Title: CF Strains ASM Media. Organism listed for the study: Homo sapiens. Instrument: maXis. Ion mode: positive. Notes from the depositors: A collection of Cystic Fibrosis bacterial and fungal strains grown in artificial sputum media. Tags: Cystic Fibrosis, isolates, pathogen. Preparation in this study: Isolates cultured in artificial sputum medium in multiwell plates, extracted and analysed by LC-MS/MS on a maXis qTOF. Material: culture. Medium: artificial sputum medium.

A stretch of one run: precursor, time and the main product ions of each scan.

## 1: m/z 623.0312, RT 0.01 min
228.974 6%
247.958 11%
274.938 9%
287.944 8%
290.932 10%
291.933 16%
331.954 14%
333.950 7%
336.939 9%
349.963 7%
351.964 7%
354.941 6%
356.957 10%
393.979 10%
415.973 26%
416.966 6%
436.046 11%
455.985 13%
475.996 17%
477.992 59%
478.996 7%
528.412 9%
540.005 74%
541.007 16%
558.016 36%
623.032 100%

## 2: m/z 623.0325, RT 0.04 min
99.994 11%
106.009 14%
126.011 13%
220.964 12%
267.956 10%
289.944 7%
329.948 7%
331.961 12%
352.934 7%
353.956 15%
362.847 12%
395.966 7%
414.057 15%
415.969 15%
416.970 11%
455.983 16%
477.990 25%
478.974 13%
540.002 63%
558.018 26%
623.028 100%

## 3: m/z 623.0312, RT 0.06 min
165.010 11%
204.968 14%
235.003 11%
267.938 9%
291.944 10%
310.016 11%
329.966 24%
331.952 7%
336.950 8%
349.969 10%
351.960 13%
353.950 8%
373.962 11%
393.969 11%
398.968 11%
413.970 7%
415.965 17%
455.984 16%
475.995 25%
477.005 7%
477.569 12%
477.991 22%
478.986 9%
540.005 73%
541.010 22%
558.017 15%
623.034 100%

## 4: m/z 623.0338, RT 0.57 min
125.993 16%
127.996 18%
136.063 37%
246.988 19%
247.951 16%
274.932 24%
287.953 11%
290.926 20%
291.940 23%
329.968 16%
331.957 25%
351.967 12%
352.046 17%
372.972 11%
373.971 12%
393.965 17%
413.976 19%
415.971 27%
455.988 26%
456.999 13%
475.998 45%
477.987 57%
478.971 13%
479.011 13%
479.993 14%
496.002 11%
527.253 18%
538.010 16%
540.007 96%
540.063 15%
541.020 12%
542.008 14%
558.017 74%
560.012 19%
623.032 100%

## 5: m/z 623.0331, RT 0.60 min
95.024 11%
125.991 13%
188.004 13%
190.846 11%
207.985 19%
216.976 11%
245.968 13%
267.945 10%
290.931 8%
292.100 12%
311.942 9%
331.957 7%
333.957 7%
351.960 15%
352.945 11%
353.947 11%
389.099 11%
393.976 35%
395.961 16%
413.978 20%
430.180 12%
455.989 32%
457.988 19%
475.993 14%
477.986 56%
506.179 11%
540.006 100%
540.082 9%
541.015 10%
542.025 12%
558.018 34%
559.021 10%
602.015 7%
623.031 67%

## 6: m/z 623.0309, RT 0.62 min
124.001 14%
243.300 16%
274.941 13%
289.945 10%
303.880 14%
323.091 15%
331.949 23%
333.951 12%
351.958 14%
353.962 27%
354.941 11%
393.971 29%
395.959 22%
413.972 26%
415.958 10%
415.989 18%
455.981 53%
457.982 13%
475.992 32%
477.982 61%
478.051 19%
499.137 15%
540.008 100%
541.012 31%
558.012 30%
558.069 15%
623.032 94%

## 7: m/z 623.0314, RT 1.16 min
102.090 10%
165.944 14%
190.849 10%
202.102 12%
210.922 10%
242.934 11%
252.988 13%
283.943 12%
285.946 12%
287.940 21%
291.934 15%
292.924 11%
311.002 15%
324.844 12%
326.738 12%
331.960 13%
333.949 18%
344.394 11%
349.830 10%
393.973 28%
394.952 13%
398.277 12%
413.973 17%
415.973 19%
416.929 11%
436.960 11%
455.986 50%
459.196 13%
475.984 15%
477.996 21%
478.982 11%
502.335 11%
540.008 80%
558.015 28%
574.366 11%
623.029 100%

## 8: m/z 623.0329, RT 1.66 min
81.983 9%
124.003 14%
217.251 9%
221.101 9%
247.935 9%
250.909 8%
289.945 14%
291.944 13%
302.188 8%
312.004 13%
313.931 9%
331.955 11%
349.955 8%
352.961 10%
353.953 13%
356.961 9%
366.225 10%
371.965 10%
373.962 19%
392.042 8%
393.971 19%
395.958 9%
396.962 10%
411.970 8%
413.975 14%
415.975 16%
455.983 14%
475.989 11%
477.994 27%
478.996 10%
509.203 9%
540.009 63%
541.005 13%
558.024 20%
559.030 15%
623.035 100%

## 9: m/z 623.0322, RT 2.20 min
115.037 11%
204.971 10%
206.974 9%
252.315 11%
267.920 10%
267.941 10%
269.939 10%
279.944 10%
291.948 9%
331.954 9%
333.949 21%
334.933 10%
336.957 11%
351.958 18%
352.936 14%
354.939 14%
393.969 30%
394.981 10%
395.971 10%
414.010 11%
415.969 10%
416.958 11%
434.963 11%
443.826 9%
443.985 10%
455.984 23%
457.982 13%
472.868 10%
473.992 9%
474.689 9%
475.993 21%
477.990 48%
540.006 100%
558.018 40%
593.468 12%
623.031 90%

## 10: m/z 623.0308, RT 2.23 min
125.990 14%
165.028 12%
186.964 12%
204.972 15%
245.856 14%
270.925 10%
287.949 15%
288.932 11%
289.943 14%
290.919 13%
291.935 12%
334.164 10%
351.960 12%
353.944 13%
371.969 11%
374.954 10%
395.963 15%
413.790 14%
413.973 21%
415.972 24%
455.993 11%
457.986 21%
473.132 11%
475.989 25%
476.999 11%
477.075 14%
477.993 37%
484.856 11%
486.824 12%
494.039 11%
539.759 11%
540.008 60%
540.080 16%
541.005 30%
558.018 28%
623.034 100%

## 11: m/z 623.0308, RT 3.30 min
133.076 16%
183.111 19%
220.096 19%
248.982 19%
253.099 23%
268.995 17%
274.101 17%
289.942 21%
290.966 17%
308.052 18%
321.093 22%
342.136 18%
350.954 17%
358.099 21%
365.141 21%
380.148 17%
382.229 19%
393.967 44%
394.971 25%
413.980 24%
415.973 21%
440.219 19%
443.240 18%
455.018 18%
457.983 16%
468.129 19%
475.990 46%
477.994 34%
506.067 16%
540.007 97%
541.006 42%
558.012 31%
558.047 36%
598.287 19%
619.822 22%
623.028 100%

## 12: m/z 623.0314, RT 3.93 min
86.096 11%
125.992 11%
155.081 11%
172.974 13%
183.149 11%
185.096 13%
200.103 13%
226.076 13%
229.162 11%
268.155 13%
274.937 15%
285.950 16%
289.958 12%
302.098 13%
329.956 14%
331.955 13%
333.950 11%
344.184 14%
379.107 13%
393.975 15%
411.235 12%
413.974 19%
415.974 24%
455.541 12%
470.210 11%
475.986 16%
477.989 10%
478.061 12%
478.997 20%
486.903 12%
519.988 11%
529.304 10%
540.008 94%
541.009 21%
558.016 30%
623.032 100%

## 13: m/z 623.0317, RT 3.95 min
130.067 19%
138.094 16%
150.948 19%
185.167 20%
209.139 15%
248.923 16%
255.063 20%
261.157 15%
267.949 15%
274.942 16%
280.034 17%
290.011 17%
296.943 17%
311.015 16%
334.935 16%
351.957 20%
353.009 18%
371.984 17%
373.978 26%
375.219 22%
393.979 27%
411.984 29%
412.029 16%
415.971 18%
475.999 46%
477.991 24%
478.997 21%
532.299 17%
540.008 74%
558.028 15%
559.011 16%
590.683 18%
605.295 15%
606.219 16%
621.194 20%
623.028 100%

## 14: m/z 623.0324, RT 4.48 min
103.003 15%
124.004 18%
173.097 15%
183.148 15%
208.975 18%
229.984 16%
235.131 19%
243.157 16%
248.919 14%
250.940 18%
261.140 14%
269.938 15%
270.958 19%
284.000 15%
285.960 14%
289.941 14%
291.937 18%
331.954 34%
332.951 14%
333.946 14%
393.987 14%
395.973 15%
413.973 20%
415.985 18%
416.955 18%
455.986 34%
457.984 15%
468.929 15%
475.994 22%
477.984 34%
478.974 15%
532.510 19%
540.008 88%
541.005 38%
558.025 22%
623.035 100%

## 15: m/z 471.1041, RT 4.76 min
61.061 13%
101.026 11%
156.950 17%
162.085 11%
174.993 11%
199.182 9%
204.073 12%
210.057 10%
214.130 10%
246.913 11%
246.945 9%
247.048 100%
247.126 10%
248.049 30%
249.164 12%
250.789 10%
256.134 14%
261.092 9%
265.061 11%
276.926 9%
288.037 9%
288.064 9%
294.088 11%
297.945 9%
298.162 13%
318.938 12%
324.006 9%
341.174 9%
342.890 10%
352.184 10%
365.058 9%
371.198 11%
375.177 9%
390.968 9%
392.869 9%
394.150 10%

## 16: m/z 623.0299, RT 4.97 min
125.996 19%
167.999 15%
214.899 15%
233.003 13%
246.920 14%
266.169 13%
266.925 19%
267.943 18%
283.143 14%
289.940 24%
331.003 15%
331.911 13%
333.951 14%
351.960 15%
352.935 14%
353.951 15%
374.965 14%
393.973 23%
413.980 23%
415.044 14%
415.968 56%
416.970 15%
421.353 14%
424.681 17%
455.989 23%
468.297 13%
475.996 19%
477.014 20%
477.989 78%
478.988 14%
497.992 17%
539.889 13%
540.011 80%
541.009 29%
558.016 51%
623.033 100%

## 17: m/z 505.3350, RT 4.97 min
114.922 12%
140.063 15%
148.017 12%
169.005 13%
195.085 6%
225.091 10%
233.082 10%
243.120 14%
250.978 6%
266.987 6%
285.933 7%
298.093 9%
303.090 6%
304.022 8%
327.170 8%
339.241 11%
340.862 10%
348.056 12%
357.017 10%
368.133 8%
375.181 7%
396.957 7%
415.085 7%
422.991 13%
480.097 10%
502.986 8%
505.334 100%

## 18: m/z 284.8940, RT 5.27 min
55.927 10%
61.019 9%
94.079 6%
107.086 6%
115.035 10%
130.879 8%
131.052 9%
146.067 7%
146.995 7%
155.954 6%
159.069 53%
160.080 12%
165.126 9%
168.110 7%
172.077 9%
182.082 8%
184.075 14%
185.090 8%
199.109 8%
200.078 9%
202.088 5%
210.092 7%
221.035 8%
228.131 7%
240.031 5%
241.138 9%
268.169 6%
269.174 12%
270.150 5%
270.186 100%
273.812 6%

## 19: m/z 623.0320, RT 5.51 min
101.002 18%
125.107 19%
147.005 16%
168.007 15%
178.984 16%
184.963 18%
211.096 15%
238.174 15%
249.899 19%
287.963 15%
290.912 19%
290.939 17%
314.953 15%
323.162 18%
351.972 21%
358.939 18%
377.242 15%
378.360 15%
393.972 22%
394.960 17%
398.968 15%
405.126 15%
413.985 31%
415.972 15%
438.257 18%
455.992 35%
472.445 16%
475.994 20%
477.001 16%
477.992 25%
495.982 19%
540.007 90%
558.021 35%
558.081 16%
621.392 16%
623.032 100%

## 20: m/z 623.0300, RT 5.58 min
87.041 12%
99.984 12%
168.007 20%
224.975 13%
227.933 14%
237.273 14%
245.937 13%
247.879 15%
269.174 12%
308.010 12%
336.946 12%
351.018 11%
375.951 15%
393.975 22%
409.185 15%
415.971 24%
419.238 12%
442.316 12%
455.984 13%
458.890 13%
470.998 13%
476.983 13%
477.988 27%
478.987 12%
495.936 13%
529.011 12%
540.006 58%
541.023 20%
552.025 13%
558.014 23%
578.590 15%
620.218 13%
620.919 14%
621.417 100%
621.481 12%
623.033 83%

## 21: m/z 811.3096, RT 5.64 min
184.070 3%
220.250 3%
233.048 3%
243.117 3%
260.794 3%
351.789 2%
353.716 3%
354.344 2%
383.921 3%
409.169 5%
410.161 6%
416.037 2%
423.220 3%
423.961 3%
424.170 3%
424.284 2%
425.087 2%
425.136 100%
425.219 4%
426.018 3%
426.059 2%
426.140 27%
426.285 2%
427.139 12%
428.137 4%
428.339 2%
428.750 2%
429.727 3%
435.951 3%
467.111 2%
501.240 2%
606.547 4%
627.288 2%
739.653 3%
755.288 2%

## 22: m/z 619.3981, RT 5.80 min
80.950 29%
125.991 27%
165.013 29%
191.965 24%
198.966 26%
208.062 25%
215.126 39%
246.910 30%
247.989 26%
252.170 32%
285.959 25%
287.945 31%
291.940 25%
305.250 28%
331.950 36%
349.975 23%
351.964 32%
391.985 27%
393.972 44%
399.969 25%
408.276 23%
416.954 38%
430.019 27%
452.973 31%
453.181 41%
457.983 24%
475.991 45%
476.033 30%
480.990 26%
493.115 27%
537.444 29%
540.008 100%
553.043 35%
558.007 40%
602.031 24%
619.398 86%

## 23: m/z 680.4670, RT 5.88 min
115.035 36%
160.079 53%
162.977 60%
169.132 61%
172.888 65%
201.131 76%
323.999 49%
331.216 57%
333.169 65%
379.215 69%
389.303 38%
394.857 47%
409.165 51%
413.164 42%
418.185 36%
438.195 55%
453.197 47%
454.752 37%
458.290 36%
472.998 35%
480.956 47%
485.071 36%
499.169 36%
501.187 48%
504.977 37%
512.001 61%
523.007 47%
529.062 33%
532.799 47%
555.056 85%
570.030 36%
604.019 51%
622.027 34%
626.995 44%
672.912 61%
680.463 100%

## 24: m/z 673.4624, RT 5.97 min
115.075 9%
117.095 7%
140.070 10%
191.033 9%
199.134 7%
233.176 8%
283.093 8%
285.181 8%
317.211 10%
319.226 8%
335.182 8%
337.246 10%
341.205 96%
341.242 8%
342.210 40%
343.207 8%
353.219 10%
354.204 8%
357.092 9%
357.204 20%
358.201 17%
359.217 100%
359.289 9%
360.218 26%
361.227 18%
367.177 7%
377.213 8%
407.245 9%
411.158 7%
430.119 7%
437.185 8%
454.214 8%
485.181 8%
511.061 7%
549.059 8%
633.422 7%

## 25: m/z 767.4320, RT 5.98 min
80.950 10%
89.877 10%
120.056 8%
170.957 9%
254.822 11%
270.971 8%
272.922 13%
277.214 7%
298.138 9%
299.141 9%
337.235 22%
338.237 11%
359.237 7%
363.245 11%
371.210 9%
375.185 8%
376.781 12%
435.167 8%
443.781 8%
446.855 7%
450.109 8%
452.163 9%
453.187 100%
453.258 9%
454.189 39%
454.282 10%
471.175 8%
495.131 9%
545.659 7%
588.024 8%
601.135 9%
630.958 7%
691.029 8%
695.540 9%
695.981 7%
708.986 8%

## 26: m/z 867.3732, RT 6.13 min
110.104 4%
131.002 4%
158.902 3%
185.137 4%
197.084 3%
207.997 4%
249.155 3%
258.098 4%
273.931 4%
286.142 3%
297.980 3%
311.124 3%
335.190 3%
359.222 3%
393.662 3%
437.195 9%
441.456 4%
452.331 3%
453.169 100%
453.498 3%
453.990 4%
454.171 32%
455.171 17%
455.248 7%
455.299 3%
456.169 3%
492.278 3%
579.863 4%
583.161 3%
598.988 3%
606.548 3%
629.043 4%
665.010 3%
684.695 3%
759.079 3%
761.425 3%

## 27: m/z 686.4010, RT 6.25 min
172.076 16%
172.113 15%
175.035 12%
185.165 19%
249.315 12%
259.124 9%
270.184 42%
271.182 14%
271.796 12%
272.202 100%
272.245 11%
273.202 31%
280.887 8%
297.246 17%
316.928 9%
317.860 12%
340.290 9%
352.905 10%
366.857 10%
388.884 14%
392.129 14%
428.940 10%
437.192 11%
437.234 10%
441.990 14%
471.292 10%
487.065 9%
504.700 9%
507.275 10%
524.741 11%
598.132 14%
609.101 10%
615.160 15%
647.284 11%
683.452 15%
684.465 11%

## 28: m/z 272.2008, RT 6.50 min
95.082 7%
95.978 5%
118.939 7%
130.003 7%
130.074 5%
132.083 5%
133.090 7%
145.058 7%
146.047 4%
158.059 11%
159.069 100%
160.039 7%
160.077 8%
168.079 8%
171.870 5%
172.075 40%
172.115 6%
172.206 4%
173.082 12%
174.085 6%
177.034 3%
184.076 32%
185.083 8%
186.065 7%
186.088 10%
186.852 3%
190.970 6%
192.959 5%
198.095 5%
199.099 5%
202.106 6%
228.840 3%
270.184 14%
270.317 4%
272.200 41%

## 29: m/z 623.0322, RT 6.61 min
123.995 18%
212.913 21%
241.938 15%
243.955 16%
245.943 22%
288.001 25%
290.931 18%
292.922 16%
331.954 32%
332.937 15%
334.941 18%
336.950 26%
349.968 22%
363.362 16%
367.135 16%
371.965 15%
382.151 17%
411.993 18%
412.925 16%
413.977 35%
449.213 18%
455.986 29%
457.005 15%
457.983 21%
476.019 19%
477.997 37%
485.277 19%
496.016 19%
529.002 18%
535.496 19%
540.008 61%
549.296 17%
558.015 29%
559.018 17%
606.983 18%
623.027 100%

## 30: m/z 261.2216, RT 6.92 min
53.896 6%
83.007 7%
91.070 8%
93.071 19%
99.071 8%
107.084 9%
110.104 10%
119.089 9%
129.064 12%
131.093 10%
132.090 8%
133.057 11%
133.104 9%
139.016 11%
142.080 11%
145.104 18%
146.060 44%
147.068 14%
148.069 9%
149.129 8%
159.072 7%
161.044 9%
162.057 8%
162.931 6%
166.983 7%
167.024 10%
170.082 8%
175.063 100%
175.104 12%
176.068 20%
177.032 7%
183.119 11%
188.070 27%
189.076 8%
189.158 9%
191.140 11%

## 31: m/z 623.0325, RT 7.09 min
109.101 18%
138.899 21%
162.168 22%
182.966 15%
195.093 19%
204.978 16%
206.969 17%
217.858 15%
231.126 17%
265.949 18%
268.933 19%
274.925 17%
283.027 15%
292.951 16%
309.950 19%
312.925 17%
315.243 19%
317.208 18%
339.099 25%
351.952 25%
352.939 25%
365.275 17%
393.964 27%
400.208 17%
438.004 15%
458.010 15%
475.982 25%
476.012 16%
477.988 39%
496.008 21%
540.009 99%
558.012 38%
575.706 20%
580.103 20%
620.482 18%
623.032 100%

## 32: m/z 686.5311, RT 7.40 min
146.155 5%
180.078 8%
219.086 7%
233.972 8%
254.740 5%
259.117 6%
317.211 5%
319.222 35%
320.230 13%
320.267 7%
331.220 5%
337.216 5%
353.159 6%
369.177 7%
371.172 9%
374.165 6%
389.127 6%
390.297 100%
391.297 26%
392.308 7%
393.294 7%
393.326 5%
394.245 7%
407.899 5%
524.408 6%
547.462 7%
549.475 5%
561.307 6%
566.925 7%
569.389 5%
642.192 5%
647.406 6%
648.403 6%
649.392 6%
650.171 8%
653.412 6%

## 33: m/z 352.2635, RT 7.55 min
116.884 12%
125.001 21%
129.010 12%
135.116 11%
159.069 62%
160.072 11%
161.071 7%
172.076 51%
173.080 14%
183.060 9%
184.074 20%
185.077 9%
186.091 11%
187.056 8%
191.079 10%
196.099 7%
198.095 7%
210.103 7%
214.124 9%
214.148 7%
228.143 8%
242.156 6%
254.158 9%
261.195 8%
264.267 8%
270.052 7%
270.196 6%
271.183 10%
282.192 10%
284.197 7%
287.717 9%
295.186 9%
296.198 7%
311.674 7%
341.243 10%
352.263 100%

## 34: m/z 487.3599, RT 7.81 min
93.071 12%
121.102 14%
122.931 10%
132.161 6%
176.997 9%
196.113 12%
218.969 8%
268.005 11%
294.313 8%
301.145 8%
317.212 10%
321.973 11%
337.278 8%
385.231 9%
388.296 9%
438.974 10%
485.732 7%
487.361 100%

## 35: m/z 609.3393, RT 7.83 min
114.088 8%
123.085 9%
169.036 11%
173.023 9%
173.045 9%
184.072 6%
231.168 11%
239.243 9%
245.037 6%
263.194 10%
264.955 11%
265.275 10%
280.257 7%
296.349 7%
309.201 9%
311.187 8%
311.257 6%
312.250 10%
315.197 10%
332.223 6%
337.111 8%
379.142 7%
379.184 8%
381.281 9%
399.210 6%
405.298 9%
425.817 7%
429.286 9%
437.904 9%
438.757 9%
457.125 6%
466.712 7%
487.342 6%
577.505 6%
607.346 6%
609.343 100%

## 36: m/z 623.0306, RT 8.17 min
125.996 21%
147.072 14%
188.006 16%
232.936 26%
249.227 20%
249.993 15%
264.271 17%
267.940 17%
289.950 16%
291.937 17%
294.944 18%
307.069 17%
311.947 15%
317.218 15%
331.952 16%
333.249 22%
341.662 16%
351.960 17%
353.005 16%
353.963 15%
393.975 19%
397.690 16%
415.973 25%
416.976 24%
419.271 15%
455.977 20%
457.979 17%
477.994 17%
520.260 15%
520.337 21%
538.831 17%
540.015 43%
541.008 21%
558.026 25%
619.436 17%
623.033 100%

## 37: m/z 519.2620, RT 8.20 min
79.056 11%
80.952 13%
219.060 15%
226.079 15%
249.962 9%
278.168 11%
292.172 7%
307.125 14%
310.797 6%
313.213 9%
337.260 9%
340.154 14%
363.178 7%
364.170 13%
383.322 6%
401.222 10%
457.396 7%
463.278 12%
473.318 6%
478.387 5%
481.282 6%
489.318 8%
498.391 9%
516.350 5%
519.261 100%

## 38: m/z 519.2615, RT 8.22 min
138.120 10%
163.109 11%
207.123 10%
208.148 7%
214.937 8%
251.038 22%
254.974 6%
259.066 8%
277.058 5%
307.114 7%
320.185 6%
326.128 7%
333.321 10%
343.321 7%
363.120 9%
363.168 14%
363.203 8%
367.215 8%
390.339 10%
398.908 8%
415.352 5%
478.339 6%
486.402 6%
502.389 6%
510.257 6%
511.038 12%
513.887 6%
517.304 10%
519.261 100%

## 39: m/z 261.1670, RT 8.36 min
115.050 4%
117.058 4%
118.084 4%
119.071 3%
120.084 4%
125.895 3%
129.073 3%
130.067 11%
133.052 6%
134.059 3%
138.864 3%
142.063 3%
144.043 3%
146.061 26%
147.002 3%
147.067 28%
147.092 4%
148.073 7%
155.817 3%
158.055 4%
174.827 4%
175.063 100%
175.114 3%
175.872 4%
176.028 4%
176.066 18%
177.077 3%
184.080 5%
188.071 37%
189.077 7%
200.117 3%
203.087 4%
204.102 3%
234.766 3%
244.107 3%
261.168 13%

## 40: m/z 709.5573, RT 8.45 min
68.000 3%
126.002 4%
129.057 2%
138.139 2%
148.026 2%
154.087 3%
184.072 9%
225.912 3%
227.198 3%
234.057 3%
258.906 3%
349.269 2%
350.269 3%
353.266 100%
354.270 17%
355.270 7%
370.842 2%
377.070 2%
377.251 4%
378.308 5%
379.192 3%
379.282 66%
379.370 3%
380.282 20%
381.289 5%
382.287 3%
382.824 3%
385.204 2%
417.258 3%
520.791 3%
566.546 3%
568.549 3%
573.056 3%
593.391 3%
707.454 3%
709.555 3%
